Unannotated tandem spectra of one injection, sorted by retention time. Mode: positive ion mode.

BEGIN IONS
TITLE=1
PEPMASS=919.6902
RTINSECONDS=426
919.6822 435
901.6985 257
901.6622 174
704.5635 61
577.5684 223
576.5706 128
552.5182 56
534.5111 115
368.3875 999
265.2747 54
END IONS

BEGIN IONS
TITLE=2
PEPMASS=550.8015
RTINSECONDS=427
534.5146 999
532.5356 997
308.3362 76
264.2697 316
END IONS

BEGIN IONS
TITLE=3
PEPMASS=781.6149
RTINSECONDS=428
781.6116 999
779.1282 7
722.5446 193
640.5623 15
598.5522 105
391.3162 16
390.3076 16
389.2986 11
END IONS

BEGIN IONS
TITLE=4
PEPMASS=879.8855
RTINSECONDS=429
821.6202 364
763.6049 387
762.6158 368
762.5852 589
552.5431 849
534.5204 999
328.3628 492
327.3804 557
326.3791 910
184.0771 279
END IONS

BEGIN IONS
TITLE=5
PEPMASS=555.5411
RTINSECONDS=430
555.5420 188
537.5323 999
536.5135 56
535.5381 44
519.5283 71
284.2850 46
267.2762 79
266.2761 241
265.2708 335
264.2696 155
END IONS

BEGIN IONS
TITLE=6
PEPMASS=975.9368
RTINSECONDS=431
975.9376 931
957.7132 80
552.5500 175
552.5299 286
534.5236 602
424.4146 999
338.3840 58
338.3588 71
264.2667 42
END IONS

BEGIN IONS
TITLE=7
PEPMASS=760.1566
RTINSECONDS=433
185.0770 33
184.0734 999
END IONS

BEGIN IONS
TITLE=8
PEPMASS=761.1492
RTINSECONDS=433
185.0750 100
184.0732 999
125.0010 32
END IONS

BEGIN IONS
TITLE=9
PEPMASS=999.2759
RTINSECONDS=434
999.2612 999
964.2535 228
504.1157 108
503.0961 93
446.1158 189
430.0985 129
429.0935 210
371.1023 350
356.0644 147
355.0674 169
END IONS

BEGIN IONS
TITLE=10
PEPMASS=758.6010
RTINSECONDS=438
740.6265 999
617.5479 60
596.5865 47
578.5726 330
577.5694 97
576.5699 50
560.5645 79
265.2717 114
264.2691 114
184.0734 122
END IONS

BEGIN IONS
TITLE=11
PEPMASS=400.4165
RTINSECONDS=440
400.4155 999
344.3526 763
284.3207 39
282.3134 291
END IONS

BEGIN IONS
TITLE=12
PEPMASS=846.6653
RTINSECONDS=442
846.6561 328
788.6142 999
661.6041 72
184.0733 110
END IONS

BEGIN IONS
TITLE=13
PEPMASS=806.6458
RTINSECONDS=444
804.0955 32
748.5964 30
665.5806 80
655.5646 34
644.5980 54
626.5840 222
264.2670 72
262.2545 42
185.0767 129
184.0735 999
END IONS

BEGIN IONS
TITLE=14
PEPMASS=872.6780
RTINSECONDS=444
814.6263 225
687.6249 999
END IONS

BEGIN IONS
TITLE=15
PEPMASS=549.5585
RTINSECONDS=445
531.5340 248
519.5345 83
489.2707 52
284.2977 41
283.2848 154
282.2765 149
265.2712 999
264.2686 943
253.2690 103
252.2670 85
END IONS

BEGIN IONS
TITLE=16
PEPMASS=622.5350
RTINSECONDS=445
622.5278 691
605.5631 152
605.5162 395
604.5765 140
587.5129 999
587.4854 381
339.2898 263
337.2729 699
325.2730 701
264.2669 101
END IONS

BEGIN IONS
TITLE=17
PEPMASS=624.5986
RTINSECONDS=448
624.6049 999
606.5820 327
588.5892 24
588.5649 75
551.3561 40
548.5359 40
282.2706 27
264.2686 114
250.2533 30
59.0643 99
END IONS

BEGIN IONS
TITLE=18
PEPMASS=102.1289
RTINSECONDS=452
102.1285 999
84.0850 26
60.0849 262
60.0477 806
58.0684 31
END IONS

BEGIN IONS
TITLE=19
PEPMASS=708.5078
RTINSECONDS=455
708.5063 999
663.4493 604
607.3885 295
551.3220 211
495.2635 143
439.2004 36
END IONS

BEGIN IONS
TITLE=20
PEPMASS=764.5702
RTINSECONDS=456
764.5683 999
663.4506 562
607.3891 181
579.5316 64
551.3248 119
495.2632 78
184.0733 24
102.1286 261
END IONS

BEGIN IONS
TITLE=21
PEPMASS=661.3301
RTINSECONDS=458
644.5374 578
626.5214 489
362.2730 408
361.2710 239
340.2933 807
339.2891 999
288.2375 233
287.2431 207
269.2242 129
203.1801 122
END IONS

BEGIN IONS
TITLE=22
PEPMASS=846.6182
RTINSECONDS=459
846.6137 625
788.6516 178
661.6119 999
END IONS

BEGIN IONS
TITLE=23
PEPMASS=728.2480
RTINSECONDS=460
710.5581 208
687.4314 221
686.4679 63
587.5408 240
587.5128 189
550.6290 127
462.3070 69
390.2974 134
390.2724 443
339.2919 999
END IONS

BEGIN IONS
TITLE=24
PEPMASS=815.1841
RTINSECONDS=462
796.6732 48
185.0766 151
184.0735 999
125.0005 37
END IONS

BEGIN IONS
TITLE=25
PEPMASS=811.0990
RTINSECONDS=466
792.6603 156
751.5723 999
648.6347 307
648.6111 281
630.6085 435
629.6050 141
627.5779 472
265.2722 144
264.2651 207
184.0754 124
END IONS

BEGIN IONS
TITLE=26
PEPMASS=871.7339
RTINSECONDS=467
871.7308 218
813.6794 999
686.6110 49
184.0731 161
END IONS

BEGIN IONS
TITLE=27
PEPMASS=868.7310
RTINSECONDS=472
868.7300 999
865.9623 12
810.6785 92
792.6683 308
648.6254 22
630.6151 136
612.5989 33
264.2674 35
59.0638 27
END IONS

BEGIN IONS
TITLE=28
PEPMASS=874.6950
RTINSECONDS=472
816.6447 251
689.6407 999
END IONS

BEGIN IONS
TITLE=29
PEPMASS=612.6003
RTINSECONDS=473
612.6023 732
595.5280 80
594.5865 85
577.5171 999
339.2901 524
313.2723 560
265.2530 46
264.2669 486
END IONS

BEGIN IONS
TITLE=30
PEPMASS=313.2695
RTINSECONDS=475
313.2720 999
271.9408 20
257.2456 26
239.2404 19
205.0854 154
149.0229 385
95.0846 20
91.0555 372
71.0877 45
57.0732 25
END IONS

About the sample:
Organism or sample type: Mus musculus
Study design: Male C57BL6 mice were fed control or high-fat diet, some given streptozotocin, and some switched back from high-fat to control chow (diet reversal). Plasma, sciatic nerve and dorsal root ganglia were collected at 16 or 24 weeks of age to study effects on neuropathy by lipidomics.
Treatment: high-fat diet
Strain: C57BL/6
Material: dorsal root ganglia
Time: 16 weeks of age
Study: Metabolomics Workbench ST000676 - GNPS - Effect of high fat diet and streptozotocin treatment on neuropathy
